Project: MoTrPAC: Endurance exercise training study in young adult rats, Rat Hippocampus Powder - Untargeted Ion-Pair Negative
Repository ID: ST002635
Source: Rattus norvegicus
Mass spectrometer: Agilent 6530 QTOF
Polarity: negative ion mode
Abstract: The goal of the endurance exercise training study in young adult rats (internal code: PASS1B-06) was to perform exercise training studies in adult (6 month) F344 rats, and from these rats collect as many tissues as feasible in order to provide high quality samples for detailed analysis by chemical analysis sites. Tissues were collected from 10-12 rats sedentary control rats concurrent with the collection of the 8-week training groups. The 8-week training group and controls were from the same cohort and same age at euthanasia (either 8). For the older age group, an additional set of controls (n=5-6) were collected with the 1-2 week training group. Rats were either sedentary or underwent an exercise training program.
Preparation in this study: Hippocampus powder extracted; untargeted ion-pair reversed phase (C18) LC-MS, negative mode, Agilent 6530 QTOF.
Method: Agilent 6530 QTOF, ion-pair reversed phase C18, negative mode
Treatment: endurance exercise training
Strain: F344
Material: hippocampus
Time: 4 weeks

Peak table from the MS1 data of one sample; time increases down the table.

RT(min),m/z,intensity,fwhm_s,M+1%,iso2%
15.94,1075.154,1.9e3,8,-,-
15.94,905.519,1.0e3,12,57,-
15.94,800.393,9.8e2,8,-,-
15.96,820.220,3.9e3,6,31,-
15.96,905.197,3.2e3,6,38,-
15.96,990.175,2.9e3,6,47,-
15.96,562.313,2.9e3,6,30,-
15.96,562.357,2.0e3,8,46,-
15.96,1160.129,2.0e3,7,42,-
15.96,644.316,1.3e3,6,-,-
15.96,574.333,1.3e3,13,-,-
15.96,898.506,1.1e3,20,63,-
15.96,897.497,9.1e2,5,-,-
15.98,552.353,2.2e3,6,-,-
15.98,647.291,1.3e3,6,-,-
15.99,1088.649,1.2e3,6,69,-
15.99,1173.627,1.2e3,6,-,-
15.99,789.443,1.1e3,4,42,-
16.01,1003.673,2.2e3,6,72,-
16.01,283.265,1.6e3,5,-,-
16.01,568.359,1.4e3,10,-,-
16.01,1105.740,1.3e3,4,65,-
16.01,834.334,1.1e3,8,-,-
16.01,835.545,1.1e3,9,-,-
16.01,848.543,1.0e3,10,-,-
16.03,1193.692,3.8e3,9,62,29
16.03,752.334,1.7e3,9,60,-
16.03,837.310,1.5e3,10,45,-
16.03,749.357,1.5e3,10,48,-
16.03,1051.517,1.2e3,16,57,-
16.04,860.600,2.9e3,6,50,-
16.04,504.217,2.7e3,8,25,-
16.04,501.243,2.4e3,8,-,-
16.04,507.191,2.0e3,8,-,-
16.04,508.339,1.7e3,11,35,-
16.04,923.865,1.4e3,8,-,-
16.04,586.529,1.3e3,7,-,-
16.04,949.540,1.1e3,37,-,-
16.04,948.551,1.1e3,6,-,-
16.04,824.600,9.9e2,6,-,-
16.06,618.433,3.2e3,6,30,-
16.06,863.573,2.6e3,7,51,-
16.06,437.143,2.1e3,5,-,-
16.06,506.327,2.1e3,7,-,-
16.06,586.222,2.0e3,7,31,-
16.06,945.575,1.8e3,7,-,-
16.06,811.677,1.5e3,7,58,-
16.06,589.194,1.4e3,8,-,-
16.06,697.462,9.5e2,6,-,-
16.08,425.187,2.3e3,9,39,-
16.08,700.433,1.2e3,5,-,-
16.08,922.287,9.6e2,10,-,-
16.09,425.190,2.6e3,9,-,-
16.09,510.168,1.4e3,8,-,-
16.09,1012.243,1.1e3,13,-,-
16.11,696.347,1.7e3,14,-,-
16.13,866.302,1.5e3,7,-,-
16.13,781.324,1.2e3,8,-,-
16.14,495.301,1.4e3,24,-,-
16.14,951.279,1.0e3,10,-,-
16.14,1036.254,1.0e3,12,-,-
16.16,537.488,2.9e3,7,39,-
16.16,413.267,2.4e3,6,-,-
16.16,641.473,1.4e3,6,37,-
16.16,669.459,1.4e3,6,-,-
16.18,804.615,3.1e3,7,62,-
16.18,416.242,3.1e3,7,26,-
16.18,498.246,1.5e3,5,-,-
16.18,611.543,1.4e3,10,53,-
16.18,854.628,1.4e3,4,-,-
16.18,644.446,1.2e3,5,-,-
16.18,463.159,1.1e3,7,-,-
16.19,635.502,2.6e3,6,-,-
16.19,530.232,2.5e3,7,-,-
16.19,667.490,2.1e3,5,54,-
16.19,636.505,1.8e3,5,-,-
16.19,533.207,1.6e3,8,-,-
16.19,949.880,1.4e3,9,76,-
16.19,671.466,1.3e3,5,-,-
16.19,527.259,1.3e3,7,-,-
16.19,536.181,1.0e3,6,-,-
16.19,1124.210,9.8e2,23,-,-
16.19,752.465,9.6e2,5,-,-
16.19,732.454,9.0e2,14,-,-
16.21,451.204,3.0e3,9,-,-
16.21,907.531,1.9e3,11,-,-
16.21,1038.018,1.8e3,47,35,-
16.21,908.533,1.8e3,4,-,-
16.24,651.078,1.0e3,83,-,-
16.24,859.509,9.0e2,16,-,-
16.26,953.041,1.8e3,46,-,-
16.28,634.271,3.2e3,9,26,-
16.28,804.224,2.5e3,8,47,-
16.28,974.182,1.6e3,8,37,-
16.28,889.204,1.6e3,9,43,-
16.28,1059.158,1.4e3,8,-,-
16.28,481.124,9.6e2,37,-,-
16.28,821.034,9.0e2,44,-,-
16.29,719.248,3.1e3,7,23,-
16.29,546.316,1.6e3,6,-,-
